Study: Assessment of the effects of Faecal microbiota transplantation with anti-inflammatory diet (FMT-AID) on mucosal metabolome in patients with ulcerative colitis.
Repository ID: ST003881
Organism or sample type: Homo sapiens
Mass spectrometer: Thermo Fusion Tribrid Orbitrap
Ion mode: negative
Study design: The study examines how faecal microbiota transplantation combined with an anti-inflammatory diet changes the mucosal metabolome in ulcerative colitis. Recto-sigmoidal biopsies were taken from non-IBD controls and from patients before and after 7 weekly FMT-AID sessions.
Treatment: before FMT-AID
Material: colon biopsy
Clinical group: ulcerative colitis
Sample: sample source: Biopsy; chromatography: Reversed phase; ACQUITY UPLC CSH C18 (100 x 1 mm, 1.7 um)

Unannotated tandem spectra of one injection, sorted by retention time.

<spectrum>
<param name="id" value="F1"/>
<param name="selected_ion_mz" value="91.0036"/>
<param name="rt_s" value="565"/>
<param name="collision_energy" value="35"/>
<MZ>60.0488 56.4339 52.9638</MZ>
<i>78 100 82</i>
</spectrum>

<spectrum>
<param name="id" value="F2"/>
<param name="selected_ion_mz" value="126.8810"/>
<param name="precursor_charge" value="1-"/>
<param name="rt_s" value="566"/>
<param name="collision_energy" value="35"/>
<MZ>126.8801 106.0340 84.0598</MZ>
<i>100 38 35</i>
</spectrum>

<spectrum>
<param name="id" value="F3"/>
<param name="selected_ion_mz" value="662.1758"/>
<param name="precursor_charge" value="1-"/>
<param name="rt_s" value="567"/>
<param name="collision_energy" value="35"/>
<MZ>604.1631 586.1575 572.1754 571.1735 570.1708 542.1688 528.1862 527.1825 526.1811 513.1635 512.1581 511.1566</MZ>
<i>4 4 100 13 10 1 5 3 1 10 3 2</i>
</spectrum>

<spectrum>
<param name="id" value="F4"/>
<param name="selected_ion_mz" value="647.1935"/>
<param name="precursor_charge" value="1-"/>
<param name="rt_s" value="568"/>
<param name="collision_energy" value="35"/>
<MZ>647.1866 615.1635 603.1616 585.1570 581.2734 571.1725 570.1705 527.1827 526.1784 512.1603 511.1539 471.2518 255.8876 201.2228 126.9131 124.0070 112.9854 108.9415 100.9327 59.8983</MZ>
<i>9 1 4 1 1 100 6 7 2 13 3 1 1 1 1 2 1 1 2 1</i>
</spectrum>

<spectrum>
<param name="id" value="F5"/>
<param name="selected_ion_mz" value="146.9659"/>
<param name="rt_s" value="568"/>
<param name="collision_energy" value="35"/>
<MZ>111.8458 102.9480 102.9312 100.9324 69.9314 61.9879 59.9303 51.0232</MZ>
<i>12 47 50 15 16 100 13 12</i>
</spectrum>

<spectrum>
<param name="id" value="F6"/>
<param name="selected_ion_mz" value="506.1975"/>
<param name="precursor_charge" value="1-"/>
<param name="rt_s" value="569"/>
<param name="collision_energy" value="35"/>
<MZ>309.2786 130.9434 115.9200 100.9330</MZ>
<i>4 55 2 100</i>
</spectrum>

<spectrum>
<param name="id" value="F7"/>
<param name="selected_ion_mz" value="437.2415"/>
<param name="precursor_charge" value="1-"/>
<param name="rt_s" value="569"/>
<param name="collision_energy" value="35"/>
<MZ>391.2835 152.9950 61.9878</MZ>
<i>1 1 100</i>
</spectrum>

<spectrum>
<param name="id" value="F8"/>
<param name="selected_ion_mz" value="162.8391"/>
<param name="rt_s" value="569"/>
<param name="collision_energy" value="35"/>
<MZ>162.8382 118.9914 104.0837 50.9057</MZ>
<i>100 13 5 5</i>
</spectrum>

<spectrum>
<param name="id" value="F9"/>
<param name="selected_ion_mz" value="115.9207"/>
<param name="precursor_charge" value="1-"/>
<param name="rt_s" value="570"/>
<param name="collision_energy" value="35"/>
<MZ>115.9199 99.9251 83.9301</MZ>
<i>92 100 2</i>
</spectrum>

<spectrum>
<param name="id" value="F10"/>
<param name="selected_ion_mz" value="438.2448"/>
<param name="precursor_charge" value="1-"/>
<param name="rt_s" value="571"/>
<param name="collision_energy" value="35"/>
<MZ>392.2851 249.1839 152.9950 62.9849 61.9878</MZ>
<i>1 1 2 2 100</i>
</spectrum>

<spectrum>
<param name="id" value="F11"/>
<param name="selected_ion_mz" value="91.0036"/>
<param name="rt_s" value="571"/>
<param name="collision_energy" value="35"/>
<MZ>82.5313 68.6599 65.2574 63.6948</MZ>
<i>100 85 80 92</i>
</spectrum>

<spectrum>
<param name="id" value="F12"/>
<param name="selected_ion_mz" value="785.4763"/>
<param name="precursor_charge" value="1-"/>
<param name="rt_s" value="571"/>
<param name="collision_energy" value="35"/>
<MZ>746.0759 410.2196 401.6933 374.2430 343.1410 258.2706 120.0399 110.0203</MZ>
<i>1 100 1 16 1 1 1 1</i>
</spectrum>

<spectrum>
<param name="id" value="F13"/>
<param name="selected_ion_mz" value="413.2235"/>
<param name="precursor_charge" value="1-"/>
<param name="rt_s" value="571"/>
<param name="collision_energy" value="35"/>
<MZ>375.2458 341.9307 292.0360 246.1880 177.2145 96.9595 91.9994</MZ>
<i>100 52 57 52 48 55 47</i>
</spectrum>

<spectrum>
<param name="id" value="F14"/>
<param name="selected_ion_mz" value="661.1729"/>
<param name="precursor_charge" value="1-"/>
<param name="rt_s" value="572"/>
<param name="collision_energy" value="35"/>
<MZ>603.1630 585.1565 571.1727 570.1696 527.1831 526.1763 512.1597 511.1564 499.1531</MZ>
<i>4 2 100 7 7 2 13 2 1</i>
</spectrum>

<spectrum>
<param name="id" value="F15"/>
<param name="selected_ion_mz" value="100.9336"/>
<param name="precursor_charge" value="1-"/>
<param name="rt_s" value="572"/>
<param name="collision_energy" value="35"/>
<MZ>100.9327 91.4224 80.4535 67.4820 64.2477 61.1866 54.9805</MZ>
<i>100 64 62 59 58 60 58</i>
</spectrum>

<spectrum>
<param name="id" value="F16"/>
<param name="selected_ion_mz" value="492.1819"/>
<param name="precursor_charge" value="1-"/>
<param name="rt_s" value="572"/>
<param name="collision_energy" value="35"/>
<MZ>150.0630 149.0600 116.9278 99.9252 89.0238</MZ>
<i>1 2 100 4 1</i>
</spectrum>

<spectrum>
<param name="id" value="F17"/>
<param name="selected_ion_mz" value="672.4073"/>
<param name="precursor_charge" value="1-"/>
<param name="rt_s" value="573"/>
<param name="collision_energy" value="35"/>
<MZ>297.1515 183.0110</MZ>
<i>100 3</i>
</spectrum>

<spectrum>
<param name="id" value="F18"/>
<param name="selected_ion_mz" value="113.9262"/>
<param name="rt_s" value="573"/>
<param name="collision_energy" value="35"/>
<MZ>113.9256 97.9306 58.0504 51.0276</MZ>
<i>100 92 10 9</i>
</spectrum>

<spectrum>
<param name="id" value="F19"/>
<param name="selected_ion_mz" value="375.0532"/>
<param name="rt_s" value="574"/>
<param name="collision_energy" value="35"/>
<MZ>329.0453 317.1682 316.1648 311.0350 309.0393 291.1895 290.1846 289.1780 289.0333 251.0180 233.1120 232.1079 231.0114 211.0053 190.9990 175.0197 163.0042 155.0136 152.9836 135.0074 133.0119 131.0163 115.0014 107.0128 105.0171 98.9876 96.9920 94.9964</MZ>
<i>100 2 2 5 20 4 5 2 2 3 4 7 21 15 2 11 5 17 16 4 5 1 2 2 14 2 22 5</i>
</spectrum>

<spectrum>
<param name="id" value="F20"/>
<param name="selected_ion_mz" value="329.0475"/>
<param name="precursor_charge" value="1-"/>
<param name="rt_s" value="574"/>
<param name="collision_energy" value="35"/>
<MZ>329.0454 309.0390 293.1744 270.0095 236.1042 231.0114 221.1536 220.1457 211.0056 201.1122 199.1328 192.9280 192.1141 190.9995 175.0197 171.1017 163.0043 155.0137 152.9836 146.9225 135.0073 133.0117 115.0013 105.0170 102.9328 96.9920 94.9962 71.0131</MZ>
<i>14 16 58 4 95 14 100 36 13 6 2 2 6 2 8 4 5 10 14 8 3 2 3 11 18 15 3 3</i>
</spectrum>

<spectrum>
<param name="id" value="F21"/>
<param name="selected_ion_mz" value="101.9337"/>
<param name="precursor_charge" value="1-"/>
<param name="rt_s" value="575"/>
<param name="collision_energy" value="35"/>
<MZ>98.5956 96.0249 90.8665 79.0869 68.2670 56.1105</MZ>
<i>80 100 80 76 89 85</i>
</spectrum>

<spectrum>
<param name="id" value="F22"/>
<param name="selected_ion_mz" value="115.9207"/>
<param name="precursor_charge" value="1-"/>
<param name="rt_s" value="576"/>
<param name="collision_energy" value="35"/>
<MZ>115.9200 99.9251 83.9302</MZ>
<i>100 96 2</i>
</spectrum>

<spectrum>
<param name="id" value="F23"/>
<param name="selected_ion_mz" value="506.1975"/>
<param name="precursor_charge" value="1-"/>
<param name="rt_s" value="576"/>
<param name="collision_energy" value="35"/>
<MZ>309.2785 130.9434 115.9201 100.9330</MZ>
<i>24 50 2 100</i>
</spectrum>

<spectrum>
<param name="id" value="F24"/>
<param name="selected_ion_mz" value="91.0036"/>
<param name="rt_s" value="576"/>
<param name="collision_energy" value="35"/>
<MZ>81.9866 81.7501 77.8339 67.6415 52.7105</MZ>
<i>79 93 100 93 86</i>
</spectrum>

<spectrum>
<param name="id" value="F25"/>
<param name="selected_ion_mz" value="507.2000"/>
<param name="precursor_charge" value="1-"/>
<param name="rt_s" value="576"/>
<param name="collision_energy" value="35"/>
<MZ>393.0977 310.2818 309.2785 279.2317 172.9534 152.9950 131.9434 130.9434 128.9634 115.9198 101.9331 100.9329</MZ>
<i>2 25 11 16 2 3 22 48 1 1 44 100</i>
</spectrum>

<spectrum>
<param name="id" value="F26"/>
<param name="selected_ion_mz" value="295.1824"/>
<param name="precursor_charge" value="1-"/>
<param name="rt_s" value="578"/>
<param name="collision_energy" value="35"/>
<MZ>295.1787 251.1924 251.1640 238.1098 237.1079 236.1044 223.1596 223.0429 222.1538 221.1533 220.1455 210.0354 207.1277 200.1163 195.1650 194.1628 194.1210 194.0940 193.1590 193.1181 192.1147 183.0101 158.9777 134.0604 130.9828 106.0656 78.9583 76.9769</MZ>
<i>19 5 4 68 30 6 100 3 45 41 16 3 4 3 8 3 6 6 9 7 3 4 16 45 7 4 3 3</i>
</spectrum>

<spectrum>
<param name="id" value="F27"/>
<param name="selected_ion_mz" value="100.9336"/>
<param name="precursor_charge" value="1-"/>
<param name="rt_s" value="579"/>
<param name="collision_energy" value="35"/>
<MZ>100.9330 83.9300 59.9306</MZ>
<i>100 61 59</i>
</spectrum>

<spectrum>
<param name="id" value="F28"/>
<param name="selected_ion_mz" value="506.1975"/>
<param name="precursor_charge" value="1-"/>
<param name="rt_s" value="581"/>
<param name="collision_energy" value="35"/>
<MZ>309.2785 214.0476 130.9434 115.9200 100.9330</MZ>
<i>44 1 55 2 100</i>
</spectrum>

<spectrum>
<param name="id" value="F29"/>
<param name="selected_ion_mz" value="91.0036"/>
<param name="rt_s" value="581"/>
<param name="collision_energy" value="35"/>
<MZ>60.9527 60.8985 60.2966 53.4941 51.6320 51.4778</MZ>
<i>86 92 90 100 97 84</i>
</spectrum>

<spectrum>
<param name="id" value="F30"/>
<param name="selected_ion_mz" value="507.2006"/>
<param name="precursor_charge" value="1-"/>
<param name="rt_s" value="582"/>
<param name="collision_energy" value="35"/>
<MZ>327.2313 310.2818 309.2784 297.1511 279.2316 179.1066 152.9949 131.9433 130.9434 115.9200 101.9331 100.9329 78.9586</MZ>
<i>1 46 20 1 35 2 7 21 44 2 45 100 1</i>
</spectrum>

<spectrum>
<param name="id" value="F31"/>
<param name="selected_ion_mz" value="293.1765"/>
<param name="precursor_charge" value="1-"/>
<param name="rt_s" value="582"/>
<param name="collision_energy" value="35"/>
<MZ>293.1754 249.1849 236.1042 221.1536 220.1458 218.0938 205.1224 193.1588 192.1146 177.0911 136.0886 96.9595 79.9568 71.0133</MZ>
<i>18 9 62 100 47 2 5 26 13 4 10 3 1 1</i>
</spectrum>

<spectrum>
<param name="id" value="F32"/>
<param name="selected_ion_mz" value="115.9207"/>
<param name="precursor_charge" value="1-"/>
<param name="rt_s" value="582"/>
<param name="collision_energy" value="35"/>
<MZ>115.9200 99.9251 83.9302</MZ>
<i>83 100 2</i>
</spectrum>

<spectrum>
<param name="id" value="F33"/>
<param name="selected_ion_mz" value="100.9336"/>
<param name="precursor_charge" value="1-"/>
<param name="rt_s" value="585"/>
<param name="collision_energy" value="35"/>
<MZ>84.6158 70.5186 68.8316 52.3571</MZ>
<i>81 83 81 100</i>
</spectrum>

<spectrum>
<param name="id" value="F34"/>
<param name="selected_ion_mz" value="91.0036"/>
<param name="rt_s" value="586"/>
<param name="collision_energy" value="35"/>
<MZ>74.5290 71.7328 65.6705 64.0641</MZ>
<i>100 98 83 98</i>
</spectrum>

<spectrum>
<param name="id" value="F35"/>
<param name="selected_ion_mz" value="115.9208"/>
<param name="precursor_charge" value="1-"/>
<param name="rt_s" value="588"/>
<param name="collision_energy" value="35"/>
<MZ>115.9199 99.9251 83.9300</MZ>
<i>98 100 2</i>
</spectrum>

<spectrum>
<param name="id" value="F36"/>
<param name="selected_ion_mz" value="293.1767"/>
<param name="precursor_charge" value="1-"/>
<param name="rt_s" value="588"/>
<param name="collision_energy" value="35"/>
<MZ>293.1774 265.1695 261.1484 249.1851 236.1042 221.1536 220.1458 218.0936 205.1225 193.1588 192.1145 177.0908 136.0885 96.9595 79.9566 71.0133</MZ>
<i>28 1 7 3 67 100 43 2 4 10 9 5 4 11 3 3</i>
</spectrum>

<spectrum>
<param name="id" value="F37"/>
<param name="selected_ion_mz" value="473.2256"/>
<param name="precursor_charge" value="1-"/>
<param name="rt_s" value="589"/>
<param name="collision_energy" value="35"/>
<MZ>437.2541 435.2831 435.2730 435.2480 435.2133 428.1578 315.1354 305.7215 279.1854 278.1830 277.1795 243.1585 233.1897 232.2698 205.1582 170.9354 157.0610 150.8336 144.9221 101.9330 101.0885 100.9330 99.9250 98.9551 96.9592 87.0080 67.0735</MZ>
<i>14 2 2 94 3 2 2 2 5 4 100 3 4 2 6 1 2 1 2 2 2 8 3 3 3 3 1</i>
</spectrum>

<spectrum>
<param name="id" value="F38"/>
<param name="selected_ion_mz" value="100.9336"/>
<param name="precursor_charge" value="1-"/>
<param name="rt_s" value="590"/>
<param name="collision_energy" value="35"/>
<MZ>85.5851 62.3236</MZ>
<i>100 91</i>
</spectrum>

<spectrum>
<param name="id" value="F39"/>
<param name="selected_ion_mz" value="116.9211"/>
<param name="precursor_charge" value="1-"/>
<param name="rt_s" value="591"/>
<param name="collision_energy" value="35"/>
<MZ>100.9253 99.9251 73.0288</MZ>
<i>12 100 3</i>
</spectrum>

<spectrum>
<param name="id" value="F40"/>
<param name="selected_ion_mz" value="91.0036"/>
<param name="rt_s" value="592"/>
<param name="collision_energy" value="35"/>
<MZ>88.7678 71.3560 65.9525 60.8529 57.6072 55.8796 54.0519</MZ>
<i>100 90 90 90 93 100 96</i>
</spectrum>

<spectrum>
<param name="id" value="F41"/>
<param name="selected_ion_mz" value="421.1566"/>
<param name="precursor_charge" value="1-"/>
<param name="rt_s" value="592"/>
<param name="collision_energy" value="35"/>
<MZ>421.1520 399.8095 375.2877 375.2463 374.2435 353.1976 330.2859 227.0199 203.8583 145.1147 116.9198 116.9043 115.9197 100.9327 81.8989 80.9646 64.9185</MZ>
<i>7 2 3 100 5 3 2 2 3 2 4 3 5 3 3 58 2</i>
</spectrum>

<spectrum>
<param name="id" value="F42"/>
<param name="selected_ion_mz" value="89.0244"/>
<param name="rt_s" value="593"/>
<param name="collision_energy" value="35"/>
<MZ>89.0238 78.7339</MZ>
<i>100 8</i>
</spectrum>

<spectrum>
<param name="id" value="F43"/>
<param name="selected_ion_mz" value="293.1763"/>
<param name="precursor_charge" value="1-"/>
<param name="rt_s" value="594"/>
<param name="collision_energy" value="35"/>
<MZ>293.1769 261.1479 249.1845 249.1484 236.1041 221.1535 220.1458 205.1224 193.1587 192.1145 191.0706 177.0908 163.0027 136.0885 99.0079 96.9594 94.9801 92.0260 80.9645 79.9567 71.0131 63.0954 56.9596</MZ>
<i>67 2 16 2 61 100 40 5 28 14 2 7 4 14 1 29 2 3 2 6 2 2 1</i>
</spectrum>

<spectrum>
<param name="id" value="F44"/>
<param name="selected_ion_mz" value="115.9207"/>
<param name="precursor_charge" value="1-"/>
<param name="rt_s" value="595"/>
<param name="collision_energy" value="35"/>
<MZ>115.9200 99.9251 83.9303</MZ>
<i>81 100 3</i>
</spectrum>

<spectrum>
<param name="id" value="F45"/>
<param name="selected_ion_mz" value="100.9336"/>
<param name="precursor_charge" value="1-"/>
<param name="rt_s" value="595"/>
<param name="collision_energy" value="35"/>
<MZ>100.9329 89.8825 82.8889 71.1028</MZ>
<i>100 74 73 90</i>
</spectrum>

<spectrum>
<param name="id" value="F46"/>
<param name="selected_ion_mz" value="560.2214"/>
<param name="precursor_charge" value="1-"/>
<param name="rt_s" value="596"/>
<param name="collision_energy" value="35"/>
<MZ>508.3385 497.2230 468.2135 419.2690 294.1076 283.2637 278.1331 264.1664 182.0489 174.8951 158.1298 116.0469 104.8579 100.9328 61.9878 58.0881 57.9410</MZ>
<i>5 2 2 1 2 6 2 1 1 1 1 1 1 2 100 1 1</i>
</spectrum>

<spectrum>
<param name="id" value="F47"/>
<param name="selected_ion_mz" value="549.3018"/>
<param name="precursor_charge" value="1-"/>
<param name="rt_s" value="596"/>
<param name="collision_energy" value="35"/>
<MZ>549.2977 513.2178 481.3106 480.3079 394.1801 284.2663 283.2629 278.1340 214.0476 197.0407 196.0370 152.9951 140.0109 121.0287 100.9330 78.9584</MZ>
<i>5 2 73 4 3 100 38 1 2 2 10 2 3 1 1 5</i>
</spectrum>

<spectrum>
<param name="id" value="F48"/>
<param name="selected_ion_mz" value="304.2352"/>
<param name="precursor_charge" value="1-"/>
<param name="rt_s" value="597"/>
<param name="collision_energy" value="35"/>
<MZ>304.2349 286.2247 266.1018 260.2453 259.2418 232.2141 206.1984 205.1951 83.0497</MZ>
<i>100 2 1 15 1 1 3 1 1</i>
</spectrum>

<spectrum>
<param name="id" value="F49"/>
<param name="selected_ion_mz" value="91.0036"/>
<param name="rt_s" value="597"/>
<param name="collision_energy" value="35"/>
<MZ>89.2353 71.2910 68.5601 65.1918 61.3795</MZ>
<i>83 91 100 91 93</i>
</spectrum>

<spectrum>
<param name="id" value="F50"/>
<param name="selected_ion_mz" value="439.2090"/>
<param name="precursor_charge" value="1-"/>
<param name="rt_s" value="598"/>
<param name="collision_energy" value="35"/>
<MZ>404.1597 395.1425 393.2901 371.2186 303.2522 303.2315 259.2422 205.1953 203.9633 148.9089 135.0305 134.8935 116.9277 112.9849 91.9115 90.9039</MZ>
<i>2 9 1 100 1 77 9 2 1 3 1 2 1 40 4 3</i>
</spectrum>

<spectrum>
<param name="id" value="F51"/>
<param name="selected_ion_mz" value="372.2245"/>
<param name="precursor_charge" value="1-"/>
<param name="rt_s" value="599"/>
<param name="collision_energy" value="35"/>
<MZ>372.2221 304.2557 304.2348 303.2313 288.0850 260.2451 212.8369 145.0860 120.9264</MZ>
<i>30 1 100 6 1 11 1 2 1</i>
</spectrum>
